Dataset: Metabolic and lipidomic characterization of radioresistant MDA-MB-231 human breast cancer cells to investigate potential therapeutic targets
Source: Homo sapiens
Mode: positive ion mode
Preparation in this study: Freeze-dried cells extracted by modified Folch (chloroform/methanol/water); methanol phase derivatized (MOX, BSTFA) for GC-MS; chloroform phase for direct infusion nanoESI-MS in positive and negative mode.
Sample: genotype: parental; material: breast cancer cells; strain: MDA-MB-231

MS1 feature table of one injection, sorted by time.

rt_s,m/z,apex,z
68,828.6,1.7e4,-
68,814.6,3.3e4,-
68,1009.5,3.2e4,-
68,625.1,2.9e4,-
68,768.4,2.2e4,-
68,641.3,1.9e4,-
68,734.6,3.1e4,-
68,598.1,2.0e4,-
68,622.9,2.0e4,-
68,617.1,1.9e4,-
68,734.0,1.8e4,-
68,1169.4,1.7e4,-
68,834.9,1.7e4,-
68,840.9,1.7e4,-
68,983.3,1.7e4,-
68,733.5,2.8e4,-
68,796.6,2.3e4,1
68,798.3,2.0e4,-
68,809.3,1.9e4,-
68,836.5,1.8e4,1
68,676.0,1.7e4,-
68,793.0,1.7e4,-
68,764.4,1.7e4,-
68,746.7,2.8e4,-
68,685.2,2.1e4,-
68,585.2,1.9e4,-
68,639.3,1.7e4,-
68,591.9,1.7e4,-
68,592.5,2.8e4,-
68,612.9,2.7e4,-
68,1042.9,1.8e4,-
68,642.3,1.7e4,-
69,576.6,3.1e4,-
69,816.7,2.8e4,-
69,1036.0,2.2e4,-
69,616.1,1.8e4,-
69,578.7,3.2e4,-
69,734.5,2.9e4,-
69,1036.3,2.3e4,-
69,810.4,2.1e4,-
69,815.6,2.0e4,-
69,677.2,1.9e4,-
69,796.8,1.8e4,1
69,943.6,1.7e4,-
69,532.1,3.2e4,-
69,986.3,2.1e4,-
69,579.8,2.0e4,-
69,640.0,1.8e4,-
69,624.3,1.7e4,-
69,639.0,1.7e4,-
69,532.5,2.7e4,-
69,1039.2,2.1e4,-
69,684.4,1.7e4,-
69,1041.8,1.7e4,-
69,762.5,2.5e4,-
69,824.0,1.9e4,-
69,576.6,2.6e4,-
69,1036.3,2.2e4,-
69,834.4,2.0e4,-
69,596.8,1.9e4,-
69,1168.2,1.9e4,-
69,616.1,1.7e4,-
69,987.2,1.7e4,-
69,810.6,2.2e4,-
69,612.2,2.4e4,-
69,824.4,2.2e4,-
69,790.4,2.1e4,-
69,808.1,1.6e4,-
70,579.3,2.5e4,-
70,591.0,1.9e4,-
70,806.6,1.9e4,-
70,1057.0,1.8e4,-
70,735.5,1.8e4,-
70,774.4,2.1e4,-
70,1044.1,2.0e4,-
70,641.9,2.0e4,-
70,480.8,1.7e4,-
70,614.1,1.6e4,-
70,626.6,3.3e4,-
70,721.4,2.6e4,-
70,687.2,2.0e4,-
70,805.0,3.0e4,-
70,816.3,2.9e4,-
70,895.8,2.6e4,1
70,718.6,2.2e4,1
70,1058.0,1.7e4,-
70,820.5,3.4e4,-
70,734.5,2.9e4,-
70,817.7,2.9e4,-
70,615.0,2.3e4,-
70,895.5,2.2e4,-
70,1035.4,2.0e4,-
70,794.4,1.9e4,-
70,796.3,1.8e4,-
70,773.6,1.8e4,-
70,624.9,3.0e4,-
70,822.9,2.8e4,-
70,703.5,2.1e4,-
70,833.4,2.1e4,-
70,616.8,1.9e4,-
70,598.9,1.8e4,-
70,944.0,1.8e4,-
70,680.0,1.8e4,-
70,1013.8,3.0e4,-
70,718.4,2.7e4,1
70,808.4,2.4e4,-
70,798.5,2.0e4,-
70,676.9,1.7e4,-
70,733.5,3.0e4,-
70,824.5,2.3e4,-
70,721.6,1.7e4,-
70,628.1,1.6e4,-
71,815.1,2.9e4,-
71,641.0,2.2e4,-
71,746.9,2.2e4,-
71,1008.7,1.9e4,-
71,1072.0,1.7e4,-
71,813.7,1.6e4,-
71,609.3,2.9e4,-
71,1070.6,2.0e4,-
71,596.3,1.9e4,-
71,598.4,1.8e4,-
71,960.1,1.8e4,-
71,523.1,1.7e4,-
71,624.4,2.9e4,-
71,782.5,2.6e4,-
71,775.0,2.3e4,-
71,522.8,2.0e4,-
71,630.9,1.9e4,-
71,770.7,1.8e4,-
71,1156.8,2.1e4,-
71,748.4,1.9e4,-
71,780.5,1.9e4,-
71,1045.1,1.7e4,-
71,986.4,1.7e4,-
71,829.8,1.7e4,-
71,584.6,1.7e4,-
71,576.9,2.8e4,-
71,768.5,2.5e4,1
71,831.6,2.0e4,-
71,1168.9,1.8e4,1
71,687.2,1.7e4,-
71,627.0,2.5e4,-
71,706.6,2.4e4,1
71,564.0,2.0e4,-
71,575.9,2.0e4,-
71,578.5,3.2e4,-
71,775.1,3.1e4,-
71,985.0,2.3e4,1
71,1055.8,1.6e4,-
71,1044.7,2.0e4,-
71,775.3,1.9e4,-
71,718.1,1.7e4,-
71,769.4,1.6e4,-
71,834.8,2.3e4,-
72,508.7,2.6e4,-
72,612.0,2.5e4,-
72,895.4,2.1e4,-
72,641.4,2.0e4,-
72,782.9,1.8e4,-
72,1054.8,1.8e4,-
72,1071.8,1.7e4,-
72,820.9,2.7e4,-
72,704.5,2.5e4,-
72,1168.2,2.2e4,-
72,790.7,2.2e4,-
72,522.3,1.8e4,-
72,587.1,1.7e4,-
72,732.0,2.9e4,-
72,798.9,2.4e4,-
72,598.5,1.9e4,-
72,684.0,1.9e4,-
72,550.4,1.7e4,-
72,585.4,1.7e4,1
72,734.6,3.3e4,-
72,762.3,2.8e4,1
72,585.1,2.5e4,-
72,580.0,1.8e4,-
72,750.4,1.7e4,-
72,563.1,3.3e4,-
72,817.0,2.8e4,-
72,759.5,2.5e4,-
72,831.0,1.7e4,-
72,1014.1,2.9e4,-
72,832.1,2.8e4,-
72,832.7,2.6e4,-
72,607.5,2.1e4,-
72,835.3,1.8e4,-
72,564.6,1.7e4,-
72,640.9,2.4e4,-
72,805.5,2.2e4,-
72,594.4,3.0e4,-
72,562.8,2.7e4,-
72,1041.8,2.0e4,1
72,607.9,2.0e4,-
72,1037.0,1.9e4,-
72,565.2,1.7e4,-
73,575.8,1.7e4,-
73,822.2,1.7e4,-
73,784.5,3.3e4,-
73,816.4,2.1e4,-
73,748.5,2.0e4,-
73,537.0,2.0e4,-
73,642.9,1.7e4,-
73,780.8,1.7e4,-
73,773.6,1.7e4,-
73,626.9,3.3e4,-
73,820.8,2.5e4,-
73,593.4,2.2e4,-
73,707.6,1.9e4,-
73,816.5,3.2e4,-
73,532.0,2.5e4,-
73,623.0,2.2e4,-
73,1037.1,2.1e4,-
73,606.4,2.0e4,-
73,622.6,1.9e4,-
73,842.2,1.8e4,-
73,680.3,1.7e4,-
73,706.5,2.4e4,-
73,1070.4,2.1e4,-
73,808.2,1.8e4,-
73,1074.5,1.8e4,-
73,598.8,1.7e4,-
73,811.8,1.7e4,-
73,752.4,1.7e4,-
73,522.7,1.6e4,-
73,790.2,2.3e4,-
73,1055.4,1.8e4,-
73,733.1,1.8e4,-
73,835.5,1.7e4,-
73,817.4,3.2e4,-
73,718.6,2.6e4,-
73,895.7,2.3e4,-
73,796.5,2.0e4,-
73,823.4,1.9e4,-
73,798.2,1.9e4,-
73,1041.3,1.9e4,1
73,632.7,1.9e4,-
73,835.5,1.8e4,-
73,1054.1,1.7e4,-
74,703.3,2.7e4,-
74,768.5,2.2e4,-
74,615.1,2.2e4,-
74,719.5,2.2e4,-
74,747.5,2.1e4,-
74,809.5,2.0e4,-
74,614.6,1.8e4,-
74,828.0,1.6e4,-
74,1073.5,1.6e4,-
74,798.2,2.1e4,-
74,795.5,2.0e4,-
74,626.4,2.0e4,-
74,749.3,1.8e4,-
74,721.4,2.9e4,-
74,641.4,2.0e4,-
74,632.9,2.0e4,-
74,584.8,2.0e4,-
74,794.5,1.9e4,-
74,782.8,1.8e4,-
74,1035.9,1.8e4,-
74,825.1,2.3e4,-
74,684.0,1.9e4,-
74,626.5,2.5e4,-
74,576.7,2.4e4,-
74,944.2,2.1e4,-
74,812.6,2.0e4,-
74,895.0,1.9e4,-
74,614.2,1.7e4,-
74,758.0,2.5e4,-
74,824.8,2.4e4,-
74,985.2,2.2e4,1
74,622.6,1.9e4,-
74,782.6,2.7e4,-
74,624.6,2.7e4,-
74,718.4,2.4e4,-
74,1030.1,2.3e4,-
74,832.9,2.2e4,-
74,1035.5,2.1e4,-
74,735.7,1.9e4,-
74,783.6,2.6e4,-
74,795.8,1.9e4,-
74,826.2,1.7e4,1
74,591.7,1.7e4,-
74,836.2,1.6e4,-
75,808.5,2.3e4,-
75,730.5,1.9e4,-
75,617.1,1.7e4,-
75,508.7,1.7e4,-
75,792.7,1.7e4,-
75,748.5,2.4e4,-
75,585.3,2.2e4,-
75,641.0,2.1e4,-
75,623.3,2.0e4,-
75,565.1,1.7e4,-
75,810.4,2.4e4,-
75,641.7,1.9e4,-
75,1168.4,1.8e4,-
75,812.6,1.7e4,-
75,590.7,2.4e4,-
75,565.1,1.8e4,1
75,766.3,1.8e4,-
75,828.4,1.6e4,-
75,784.5,2.9e4,-
75,790.3,2.4e4,-
75,719.9,2.3e4,-
75,624.3,2.0e4,-
75,628.1,1.9e4,-
75,837.4,1.9e4,-
75,813.6,1.8e4,-
75,677.0,1.6e4,-
75,985.5,1.9e4,-
75,793.3,1.9e4,-
75,564.0,1.7e4,-
75,805.8,1.7e4,-
75,734.6,3.4e4,-
75,832.8,3.2e4,-
75,790.2,2.7e4,-
75,721.5,2.5e4,-
75,1036.4,2.3e4,-
75,822.5,2.2e4,-
75,772.5,2.2e4,-
75,795.7,2.1e4,1
75,746.6,3.0e4,-
75,782.5,2.5e4,1
75,1035.8,2.4e4,-
75,1008.5,2.0e4,-
75,630.0,1.8e4,-
75,825.3,1.7e4,-
76,537.3,2.1e4,-
76,627.4,2.0e4,-
76,896.6,2.0e4,-
76,1014.8,1.9e4,-
76,576.4,3.0e4,-
76,796.6,2.1e4,-
76,606.9,2.1e4,-
76,1169.4,1.8e4,1
76,1168.9,1.7e4,-
76,826.7,1.7e4,-
76,793.4,1.6e4,-
76,799.2,2.2e4,-
76,590.9,2.1e4,-
76,796.9,2.1e4,-
76,986.4,2.0e4,-
76,825.2,1.7e4,-
76,640.3,1.9e4,-
76,1009.2,3.4e4,-
76,817.1,3.0e4,-
76,895.8,2.6e4,-
76,607.0,2.2e4,-
76,806.8,1.6e4,-
76,768.5,2.1e4,-
76,792.4,1.9e4,-
76,828.2,1.9e4,1
76,809.5,1.9e4,-
76,590.2,1.7e4,-
76,1034.2,1.6e4,-
76,746.4,3.3e4,-
76,532.2,2.9e4,-
76,768.4,2.7e4,1
76,610.2,2.6e4,-
76,836.4,2.0e4,-
76,685.0,1.9e4,-
76,1008.3,1.8e4,-
76,680.5,1.7e4,-
76,782.5,2.7e4,-
76,1034.2,1.8e4,-
77,594.0,2.7e4,-
77,817.8,2.5e4,-
77,1035.9,2.4e4,-
77,748.7,2.2e4,-
77,630.7,2.1e4,-
77,703.4,2.0e4,-
77,1008.9,3.2e4,1
77,625.1,2.6e4,-
77,612.0,2.2e4,-
77,794.5,2.0e4,-
77,577.5,2.0e4,-
77,642.8,1.7e4,-
77,522.9,1.7e4,-
77,626.9,2.9e4,-
77,595.7,2.8e4,-
77,508.7,2.6e4,-
77,798.4,2.6e4,-
77,812.7,2.0e4,-
77,504.7,2.0e4,-
77,806.2,1.9e4,1
77,707.4,1.8e4,-
77,773.7,1.8e4,-
77,798.7,2.6e4,-
77,807.6,2.3e4,-
77,838.3,1.7e4,-
77,614.2,1.7e4,-
77,564.1,2.9e4,-
77,810.5,2.6e4,-
77,832.6,2.3e4,-
77,1034.8,1.9e4,-
77,614.6,1.8e4,-
77,815.2,2.3e4,-
77,733.1,2.1e4,-
77,747.6,2.1e4,-
